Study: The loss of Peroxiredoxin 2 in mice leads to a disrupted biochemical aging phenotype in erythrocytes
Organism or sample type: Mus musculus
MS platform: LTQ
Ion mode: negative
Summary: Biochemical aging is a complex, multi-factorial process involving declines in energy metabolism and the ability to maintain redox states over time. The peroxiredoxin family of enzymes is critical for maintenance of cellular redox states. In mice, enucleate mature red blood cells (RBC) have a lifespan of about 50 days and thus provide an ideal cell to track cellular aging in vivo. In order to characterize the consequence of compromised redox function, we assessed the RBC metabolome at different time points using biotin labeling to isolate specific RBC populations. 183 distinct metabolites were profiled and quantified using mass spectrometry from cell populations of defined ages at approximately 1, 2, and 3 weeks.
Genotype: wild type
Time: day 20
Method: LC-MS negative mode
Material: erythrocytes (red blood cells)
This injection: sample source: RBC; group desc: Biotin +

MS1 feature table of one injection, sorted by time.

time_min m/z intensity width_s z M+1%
6.08 419.6 8.9e3 11 - -
6.08 595.9 8.3e3 3 - -
6.08 663.9 8.0e3 6 - -
6.08 887.9 7.8e3 4 - -
6.08 397.5 6.9e3 7 - -
6.08 476.5 5.3e3 7 - -
6.08 863.2 4.7e3 6 - -
6.08 507.8 4.6e3 4 - -
6.08 583.3 4.1e3 3 - -
6.08 287.3 3.3e3 9 - -
6.08 390.4 2.7e3 6 - -
6.08 580.5 2.7e3 3 - -
6.08 754.4 2.0e3 4 - -
6.08 440.4 1.6e3 4 - -
6.09 650.7 1.1e4 20 - -
6.09 271.3 9.7e3 37 - -
6.09 395.9 9.6e3 3 - -
6.09 666.2 8.0e3 3 - -
6.09 872.2 7.6e3 10 - -
6.09 174.1 7.4e3 9 - -
6.09 693.2 6.8e3 1 - -
6.09 653.7 4.9e3 15 - -
6.09 194.3 4.8e3 15 - -
6.09 768.6 4.8e3 4 - -
6.09 478.4 4.3e3 3 - -
6.09 453.4 3.9e3 13 - -
6.09 324.4 3.9e3 5 - -
6.09 355.8 3.3e3 5 - -
6.09 765.6 3.1e3 2 - -
6.09 463.1 2.8e3 4 - -
6.09 305.3 2.8e3 11 - -
6.10 857.5 1.2e4 4 - -
6.10 352.9 1.2e4 3 - -
6.10 243.1 9.6e3 14 - -
6.10 720.7 7.7e3 5 - -
6.10 375.3 7.5e3 7 - -
6.10 358.6 7.3e3 2 - -
6.10 619.8 7.3e3 4 - -
6.10 425.5 6.1e3 4 1 41
6.10 778.7 5.5e3 4 - -
6.10 562.6 5.3e3 5 - -
6.10 913.6 4.8e3 6 - -
6.10 300.4 4.8e3 11 - -
6.10 505.4 4.8e3 2 - -
6.10 677.8 3.6e3 7 - -
6.10 258.2 3.6e3 3 - -
6.10 451.5 3.4e3 4 - -
6.10 292.4 2.8e3 4 - -
6.10 449.6 2.5e3 6 - -
6.10 260.2 2.1e3 10 - -
6.11 748.5 7.7e3 4 - -
6.11 776.8 7.6e3 4 - -
6.11 593.6 7.5e3 4 - -
6.11 762.6 7.2e3 9 1 56
6.11 774.7 7.1e3 8 - -
6.11 715.6 6.1e3 10 - -
6.11 618.6 4.9e3 4 - -
6.11 612.0 3.0e3 2 - -
6.11 371.4 2.9e3 8 - -
6.11 296.3 2.7e3 5 - -
6.11 855.2 2.5e3 4 - -
6.11 499.3 2.1e3 6 - -
6.11 602.7 2.0e3 6 - -
6.11 407.1 1.2e4 5 - -
6.11 805.0 9.8e3 8 - -
6.11 431.4 7.4e3 6 - -
6.11 694.9 6.5e3 8 - -
6.11 690.6 6.4e3 6 - -
6.11 610.5 5.8e3 10 - -
6.11 856.3 4.4e3 3 - -
6.11 387.3 4.0e3 5 - -
6.11 427.5 2.6e3 3 - -
6.11 434.4 2.6e3 5 - -
6.12 373.3 1.1e4 7 - -
6.12 888.3 8.1e3 4 - -
6.12 802.3 7.0e3 6 1 69
6.12 276.4 5.6e3 5 - -
6.12 692.3 5.5e3 4 - -
6.12 357.2 5.1e3 4 - -
6.12 128.2 4.3e3 14 - -
6.12 493.4 4.0e3 5 - -
6.12 640.5 3.8e3 4 - -
6.12 429.4 3.7e3 6 - -
6.12 633.6 3.5e3 2 - -
6.12 824.4 3.3e3 9 - -
6.12 302.2 3.2e3 6 - -
6.12 456.3 3.1e3 3 - -
6.12 565.7 2.9e3 3 - -
6.12 275.2 2.7e3 5 - -
6.12 246.2 2.3e3 3 - -
6.12 662.8 1.1e4 17 - -
6.12 381.4 1.1e4 9 - -
6.12 665.8 5.2e3 6 - -
6.12 808.9 4.9e3 4 - -
6.12 130.2 4.7e3 3 - -
6.12 265.3 4.5e3 10 - -
6.12 280.4 3.8e3 4 - -
6.12 708.1 3.7e3 3 - -
6.12 394.6 3.4e3 5 - -
6.13 167.1 1.0e4 42 - -
6.13 180.1 6.9e3 12 - -
6.13 645.6 5.5e3 7 - -
6.13 878.8 3.7e3 6 - -
6.13 606.4 3.3e3 4 - -
6.13 930.6 2.7e3 3 - -
6.13 752.5 2.6e3 4 - -
6.13 266.5 2.4e3 4 - -
6.14 836.6 6.2e3 4 - -
6.14 679.5 5.9e3 3 - -
6.14 341.4 4.9e3 8 - -
6.14 842.3 4.8e3 6 - -
6.14 388.8 4.8e3 4 - -
6.14 393.5 3.6e3 3 - -
6.14 427.1 3.0e3 5 - -
6.14 478.8 3.0e3 2 - -
6.14 594.8 2.5e3 4 - -
6.14 216.2 2.5e3 18 - -
6.15 398.7 9.8e3 8 - -
6.15 714.5 7.8e3 9 - -
6.15 709.3 7.7e3 3 - -
6.15 442.7 6.8e3 5 - -
6.15 507.6 5.1e3 6 - -
6.15 724.2 4.5e3 5 1 52
6.15 891.1 3.5e3 3 - -
6.15 787.7 3.2e3 9 - -
6.15 349.4 2.7e3 7 - -
6.15 825.5 2.6e3 11 - -
6.15 298.4 8.1e3 9 - -
6.15 695.2 6.0e3 2 - -
6.15 663.6 5.8e3 6 - -
6.15 421.5 5.6e3 5 - -
6.15 208.8 4.7e3 3 - -
6.15 322.9 4.5e3 3 - -
6.15 751.4 3.8e3 5 - -
6.15 304.4 3.5e3 13 - -
6.15 726.5 1.8e3 3 - -
6.16 881.3 8.7e3 4 - -
6.16 373.9 6.8e3 3 - -
6.16 721.8 6.2e3 5 - -
6.16 210.2 5.3e3 12 - -
6.16 688.4 4.2e3 5 - -
6.16 196.1 4.0e3 9 - -
6.16 204.3 3.1e3 19 - -
6.16 619.3 3.0e3 3 - -
6.16 509.0 2.5e3 4 - -
6.16 583.9 2.0e3 2 - -
6.17 680.7 8.9e3 8 - -
6.17 270.4 5.6e3 6 - -
6.17 810.5 4.1e3 8 - -
6.17 743.6 3.9e3 4 - -
6.17 776.5 3.9e3 6 - -
6.17 222.2 3.7e3 21 - -
6.17 472.5 3.7e3 6 - -
6.17 690.2 5.8e3 4 - -
6.17 868.1 5.5e3 13 - -
6.17 352.5 5.1e3 3 - -
6.17 226.1 4.1e3 6 - -
6.17 478.4 3.5e3 6 - -
6.17 432.5 3.2e3 5 - -
6.17 630.6 2.2e3 5 - -
6.17 539.5 1.8e3 9 - -
6.18 734.6 9.5e3 6 - -
6.18 663.9 7.5e3 3 - -
6.18 866.1 7.0e3 7 - -
6.18 806.3 6.3e3 4 - -
6.18 693.5 6.1e3 4 - -
6.18 116.2 5.6e3 6 - -
6.18 636.7 5.0e3 6 - -
6.18 463.4 4.4e3 3 - -
6.18 596.9 4.2e3 3 - -
6.18 654.8 3.9e3 3 - -
6.18 192.1 3.3e3 7 - -
6.18 376.3 2.3e3 4 - -
6.18 488.6 2.0e3 3 - -
6.18 458.3 1.7e3 4 - -
6.19 420.2 6.2e3 3 - -
6.19 667.9 6.1e3 5 - -
6.19 902.3 5.9e3 3 - -
6.19 397.8 5.4e3 2 - -
6.19 780.3 4.5e3 2 - -
6.19 451.5 4.0e3 3 - -
6.19 627.3 3.4e3 8 - -
6.19 591.8 3.3e3 4 - -
6.19 430.4 2.4e3 5 - -
6.19 624.9 2.2e3 4 - -
6.19 859.4 1.0e4 7 - -
6.19 694.8 9.2e3 2 1 36
6.19 882.8 6.9e3 3 - -
6.19 710.2 5.0e3 8 - -
6.19 707.6 4.9e3 3 - -
6.19 268.1 2.3e3 5 - -
6.19 712.1 2.2e3 4 - -
6.20 692.7 6.5e3 5 - -
6.20 882.2 6.1e3 5 - -
6.20 380.3 3.6e3 4 - -
6.20 903.8 3.4e3 9 - -
6.20 733.6 3.0e3 6 - -
6.20 308.4 2.8e3 8 - -
6.20 435.3 2.7e3 3 - -
6.20 683.3 2.7e3 6 - -
6.20 549.2 1.7e3 3 - -
6.21 804.7 7.6e3 5 - -
6.21 901.7 5.9e3 12 - -
6.21 676.8 5.2e3 4 - -
6.21 679.1 4.1e3 3 - -
6.21 867.2 4.0e3 8 - -
6.21 595.3 3.8e3 3 - -
6.21 324.4 3.1e3 6 - -
6.21 377.3 2.8e3 3 - -
6.21 238.3 2.7e3 5 - -
6.22 258.6 5.0e3 8 - -
6.22 328.6 4.8e3 5 - -
6.22 878.6 3.7e3 5 - -
6.22 385.4 3.3e3 7 - -
6.22 795.4 3.2e3 4 - -
6.22 429.0 2.9e3 2 - -
6.22 389.2 2.8e3 5 - -
6.22 323.4 2.7e3 4 - -
6.22 505.9 1.0e4 10 - -
6.22 382.6 5.4e3 4 - -
6.22 552.5 4.7e3 9 - -
6.22 443.1 4.2e3 4 - -
6.22 777.2 3.3e3 3 - -
6.22 371.3 2.9e3 4 - -
6.22 438.5 2.8e3 4 - -
6.22 412.5 2.4e3 4 - -
6.22 370.4 2.3e3 6 - -
6.22 449.4 2.1e3 4 - -
6.22 492.7 2.0e3 3 - -
6.23 373.3 8.1e3 3 - -
6.23 474.7 5.0e3 7 - -
6.23 693.3 4.0e3 4 - -
6.23 437.6 3.9e3 2 - -
6.23 442.3 3.7e3 3 - -
6.23 218.2 3.3e3 6 - -
6.23 240.4 2.7e3 3 - -
6.23 618.6 2.6e3 5 - -
6.23 413.5 2.2e3 4 - -
6.23 454.5 2.1e3 4 - -
6.23 894.2 2.0e3 5 - -
6.24 464.4 9.3e3 3 - -
6.24 902.8 4.5e3 12 - -
6.24 804.3 4.3e3 2 - -
6.24 689.5 3.4e3 5 - -
6.24 355.6 3.2e3 6 - -
6.24 358.3 2.4e3 6 - -
6.24 814.7 2.2e3 3 - -
6.24 292.3 2.0e3 4 - -
6.24 639.4 2.0e3 5 - -
6.24 863.8 1.5e3 4 - -
6.25 794.3 9.4e3 6 - -
6.25 722.6 8.4e3 4 - -
6.25 762.6 7.5e3 3 - -
6.25 778.2 5.1e3 6 - -
6.25 866.5 4.5e3 3 - -
6.25 690.4 4.0e3 3 - -
6.25 220.2 3.9e3 10 - -
6.25 477.5 3.9e3 12 - -
6.25 462.8 3.4e3 3 - -
6.25 427.1 3.4e3 4 - -
6.25 695.2 3.4e3 4 - -
6.25 360.4 3.0e3 4 - -
6.25 357.2 2.9e3 5 - -
6.25 634.2 2.4e3 3 - -
6.25 361.3 1.9e3 5 - -
6.25 289.3 1.7e3 10 - -
6.25 681.7 7.0e3 3 - -
6.25 400.2 4.6e3 3 - -
6.25 708.6 3.9e3 7 - -
6.25 777.6 3.3e3 3 - -
6.25 796.4 3.3e3 4 - -
6.25 394.3 3.2e3 3 - -
6.25 296.5 3.1e3 5 - -
6.25 641.8 2.5e3 4 - -
6.25 536.7 2.4e3 7 - -
6.25 522.4 2.1e3 5 - -
6.25 704.3 1.9e3 3 - -
6.25 321.5 1.8e3 5 - -
6.26 506.7 8.7e3 3 - -
6.26 120.2 7.0e3 51 - -
6.26 848.2 6.9e3 6 - -
6.26 212.2 6.8e3 7 - -
6.26 734.6 5.5e3 2 - -
6.26 691.4 5.3e3 3 - -
6.26 886.4 4.5e3 3 - -
6.26 475.6 4.3e3 3 - -
6.26 433.4 4.0e3 3 - -
6.26 709.4 3.7e3 2 - -
6.26 679.6 3.6e3 3 - -
6.26 302.5 2.9e3 3 - -
6.26 397.4 2.9e3 4 - -
6.26 204.2 2.9e3 9 - -
6.26 350.4 2.6e3 7 - -
6.26 588.5 2.4e3 4 - -
6.26 781.4 2.2e3 3 - -
6.26 493.2 1.9e3 6 - -
6.26 606.6 1.8e3 4 - -
6.27 808.2 9.1e3 7 1 60
6.27 554.6 9.1e3 5 1 52
6.27 441.3 8.5e3 3 - -
6.27 386.6 4.2e3 5 - -
6.27 664.7 3.6e3 3 - -
6.27 461.5 3.5e3 7 - -
6.27 678.6 3.2e3 3 - -
6.27 368.3 2.5e3 5 - -
6.27 597.3 2.1e3 5 - -
6.27 725.6 2.1e3 4 - -
6.27 432.2 1.9e3 5 - -
6.27 374.4 1.8e3 4 - -
6.27 491.6 1.7e3 3 - -
6.27 489.5 1.6e3 3 - -
6.27 511.6 1.2e3 3 - -
6.27 425.1 1.1e4 3 - -
6.27 680.5 9.5e3 3 - -
6.27 877.6 9.4e3 4 - -
6.27 677.7 3.9e3 3 - -
6.27 823.4 3.2e3 5 - -
6.27 379.9 3.1e3 6 - -
6.27 394.6 2.8e3 2 - -
6.27 596.4 2.7e3 3 - -
6.27 580.6 2.4e3 4 - -
6.27 373.9 2.3e3 6 - -
6.27 375.3 2.3e3 3 - -
6.27 571.6 2.0e3 3 - -
6.27 274.3 2.0e3 3 - -
6.27 657.0 2.0e3 3 - -
6.27 294.2 1.9e3 9 - -
6.27 583.8 1.7e3 2 - -
6.28 399.4 7.8e3 4 - -
6.28 398.3 2.8e3 2 - -
6.29 807.2 2.3e3 3 - -
6.29 340.5 2.2e3 9 - -
6.29 401.7 2.1e3 4 - -
6.30 312.5 5.3e3 9 - -
6.30 265.0 2.6e3 3 - -
6.31 418.4 6.7e3 4 - -
6.31 440.5 5.6e3 5 - -
6.31 373.0 3.0e3 4 - -
6.31 479.4 2.6e3 4 - -
6.31 467.9 1.3e3 5 - -
6.31 775.2 9.7e2 3 - -
6.32 119.1 1.1e4 48 - -
6.32 356.6 5.1e3 10 - -
6.32 478.9 2.3e3 5 - -
6.32 111.1 3.2e3 3 - -
6.32 429.4 2.9e3 7 - -
6.32 296.3 2.3e3 4 - -
6.32 458.7 2.2e3 4 - -
6.32 380.4 1.8e3 4 - -
6.32 323.5 1.6e3 7 - -
6.32 448.1 1.6e3 2 - -
6.32 625.2 1.5e3 2 1 29
6.32 572.8 1.1e3 3 - -
6.32 457.6 1.1e3 4 - -
6.32 644.9 1.1e3 3 - -
6.32 633.6 9.5e2 2 - -
6.33 231.0 6.1e3 9 - -
6.33 140.2 2.7e3 16 - -
6.33 412.3 2.2e3 4 - -
6.33 501.4 2.0e3 4 - -
6.33 389.8 1.9e3 7 - -
6.33 377.5 1.7e3 4 - -
6.33 499.2 1.6e3 2 - -
6.33 528.7 1.4e3 6 - -
6.33 437.0 1.4e3 9 - -
6.33 464.2 1.4e3 5 - -
6.33 368.9 9.0e2 5 - -
6.34 250.8 8.6e3 8 - -
6.34 136.2 6.5e3 14 - -
6.34 334.6 5.9e3 9 1 27
6.34 413.3 3.4e3 4 - -
6.34 342.8 3.0e3 3 - -
6.34 431.7 2.5e3 4 1 20
6.34 376.7 2.5e3 5 - -
6.34 434.4 2.1e3 4 - -
6.34 372.4 2.0e3 4 - -
6.34 441.8 2.0e3 4 - -
6.34 343.6 1.9e3 9 - -
6.34 414.5 1.8e3 11 - -
6.34 544.6 1.8e3 2 - -
6.34 438.4 1.7e3 3 - -
6.34 485.8 1.6e3 2 - -
6.34 522.8 1.3e3 4 - -
6.34 524.7 1.3e3 3 - -
6.34 543.1 1.3e3 3 - -
6.34 574.7 1.1e3 3 - -
6.34 342.0 1.1e3 4 - -
6.34 671.6 1.1e3 2 - -
6.34 629.0 1.1e3 3 - -
6.34 369.3 9.7e2 4 - -
6.35 274.8 5.8e3 6 - -
6.35 427.5 2.7e3 3 - -
6.35 482.5 2.4e3 5 - -
6.35 575.7 2.3e3 4 - -
6.35 402.7 2.1e3 2 - -
6.35 429.8 2.0e3 3 - -
6.35 337.2 1.8e3 8 - -
6.35 491.2 1.8e3 5 - -
6.35 690.7 1.5e3 3 - -
6.35 423.4 1.4e3 3 - -
